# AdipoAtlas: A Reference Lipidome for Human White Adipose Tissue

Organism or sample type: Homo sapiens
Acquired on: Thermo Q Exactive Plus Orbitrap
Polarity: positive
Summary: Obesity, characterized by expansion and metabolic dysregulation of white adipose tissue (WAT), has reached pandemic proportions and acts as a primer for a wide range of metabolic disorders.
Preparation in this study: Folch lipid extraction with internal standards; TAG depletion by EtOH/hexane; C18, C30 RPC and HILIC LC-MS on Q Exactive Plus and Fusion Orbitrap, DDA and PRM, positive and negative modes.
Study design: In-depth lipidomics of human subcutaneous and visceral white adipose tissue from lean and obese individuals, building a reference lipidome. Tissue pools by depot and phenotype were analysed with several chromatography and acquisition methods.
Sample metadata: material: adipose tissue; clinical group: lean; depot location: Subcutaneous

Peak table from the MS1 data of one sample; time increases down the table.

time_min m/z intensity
43.66 214.084 2.9e6
43.67 199.189 1.9e6
43.68 158.027 2.5e7
43.70 338.342 6.6e6
43.70 422.303 1.7e6
43.71 159.030 1.7e6
43.73 103.956 6.0e6
43.74 144.982 2.4e7
43.74 214.085 2.1e6
43.77 149.023 3.5e6
43.79 125.986 2.0e6
43.80 146.980 1.0e7
43.80 145.017 2.6e6
43.80 159.011 2.1e6
43.80 103.956 5.5e6
43.82 141.000 8.2e6
43.84 146.980 1.1e7
43.84 164.013 2.6e6
43.85 103.956 5.8e6
43.85 149.023 3.4e6
43.87 158.027 2.6e7
43.87 214.095 2.2e6
43.88 103.956 5.8e6
43.88 105.954 2.8e6
43.88 199.189 2.1e6
43.90 214.085 2.2e6
43.92 216.085 1.4e7
43.93 103.956 6.1e6
43.93 144.982 2.3e7
43.96 144.982 2.3e7
43.97 103.956 6.3e6
43.97 149.023 3.5e6
43.98 144.982 2.3e7
43.98 105.954 2.9e6
43.99 146.980 1.1e7
44.00 158.027 2.3e7
44.00 103.956 6.1e6
44.00 212.074 2.3e6
44.06 159.011 2.3e6
44.06 214.085 2.3e6
44.07 103.956 6.1e6
44.10 141.000 7.6e6
44.12 100.076 4.1e6
44.12 125.986 2.2e6
44.13 214.084 2.3e6
44.13 177.055 2.2e6
44.13 118.087 1.8e6
44.14 158.027 2.6e7
44.15 149.023 3.2e6
44.18 164.013 3.3e6
44.19 103.956 6.2e6
44.19 105.954 2.8e6
44.24 103.956 6.1e6
44.24 217.089 1.8e6
44.25 199.189 2.1e6
44.28 144.982 2.4e7
44.28 146.980 1.1e7
44.28 105.954 2.7e6
44.28 214.084 2.4e6
44.29 103.956 6.3e6
44.31 145.017 2.7e6
44.31 159.011 2.3e6
44.32 146.980 1.0e7
44.34 177.055 2.0e6
44.35 144.982 2.3e7
44.35 164.013 3.2e6
44.37 149.023 3.3e6
44.38 177.055 2.1e6
44.38 125.986 2.0e6
44.39 103.956 5.9e6
44.39 105.954 2.9e6
44.44 158.027 2.6e7
44.44 141.000 7.9e6
44.44 149.023 3.3e6
44.44 105.954 2.6e6
44.44 199.189 2.0e6
44.45 212.074 2.3e6
44.46 158.027 2.6e7
44.46 103.956 6.2e6
44.48 144.982 2.4e7
44.49 103.956 6.5e6
44.49 105.954 2.8e6
44.49 177.055 2.0e6
44.52 226.952 4.3e6
44.54 214.084 2.4e6
44.55 149.023 3.4e6
44.55 214.094 2.2e6
44.56 118.087 1.6e6
44.57 125.986 1.9e6
44.57 103.956 6.4e6
44.58 164.013 3.0e6
44.60 144.982 2.5e7
44.61 146.980 1.1e7
44.62 158.027 2.6e7
44.62 144.982 2.4e7
44.65 103.956 5.9e6
44.66 125.986 1.9e6
44.67 149.023 3.6e6
44.68 177.055 2.2e6
44.69 214.085 2.3e6
44.70 158.027 2.5e7
44.70 103.956 6.2e6
44.73 105.954 2.9e6
44.73 125.986 2.1e6
44.76 103.956 6.1e6
44.80 158.027 2.6e7
44.80 216.085 1.4e7
44.80 214.085 2.6e6
44.81 177.055 2.2e6
44.82 146.980 1.1e7
44.82 149.023 3.5e6
44.83 166.011 1.7e6
44.83 145.017 2.8e6
44.85 103.956 6.3e6
44.85 105.954 3.0e6
44.87 146.980 1.1e7
44.89 164.013 3.5e6
44.89 146.980 1.1e7
44.89 125.986 2.0e6
44.90 158.027 2.5e7
44.91 144.982 2.5e7
44.91 105.954 2.9e6
44.91 214.095 2.5e6
44.93 146.980 1.1e7
44.93 103.956 6.2e6
44.93 214.085 2.2e6
44.95 144.982 2.2e7
44.95 177.055 2.3e6
44.96 125.986 2.0e6
44.97 158.027 2.6e7
44.98 149.024 3.1e6
45.00 105.954 3.0e6
45.01 103.956 6.3e6
45.01 214.085 2.6e6
45.02 118.087 1.8e6
45.04 125.986 2.0e6
45.08 158.027 2.5e7
45.08 103.956 6.4e6
45.08 149.023 3.4e6
45.10 105.954 2.8e6
45.12 214.084 2.5e6
45.15 146.980 1.1e7
45.15 214.095 2.2e6
45.16 199.189 2.1e6
45.18 149.023 3.3e6
45.19 141.000 7.7e6
45.20 144.982 2.4e7
45.21 146.980 1.1e7
45.21 105.954 2.9e6
45.21 212.074 2.1e6
45.22 103.956 6.4e6
45.22 149.023 3.3e6
45.23 105.954 3.1e6
45.23 118.087 1.6e6
45.24 199.189 2.0e6
45.25 159.030 1.8e6
45.27 105.954 2.6e6
45.27 214.095 2.6e6
45.30 103.956 6.3e6
45.30 199.189 2.0e6
45.31 158.027 2.6e7
45.32 216.085 1.5e7
45.32 141.000 8.2e6
45.32 121.966 1.6e6
45.33 149.023 3.5e6
45.34 146.980 1.2e7
45.34 214.085 2.2e6
45.34 118.087 1.7e6
45.34 212.074 2.1e6
45.35 144.982 2.5e7
45.36 149.023 3.2e6
45.42 105.954 3.2e6
45.43 103.956 6.6e6
45.45 159.030 1.9e6
45.46 158.027 2.4e7
45.46 144.982 1.9e7
45.46 149.023 3.4e6
45.50 199.189 1.8e6
45.51 103.956 6.3e6
45.54 164.013 3.6e6
45.54 145.017 2.7e6
45.54 125.986 2.1e6
45.55 100.076 4.3e6
45.56 214.084 2.7e6
45.57 144.982 2.5e7
45.59 158.027 2.6e7
45.59 118.087 1.8e6
45.63 226.952 4.1e6
45.66 144.982 2.5e7
45.67 125.986 2.0e6
45.68 105.954 3.0e6
45.68 121.966 1.6e6
45.69 158.027 2.5e7
45.69 149.023 3.5e6
45.72 177.055 2.2e6
45.75 144.982 2.5e7
45.75 105.954 3.2e6
45.77 149.024 2.7e6
45.78 158.027 2.6e7
45.78 141.000 8.1e6
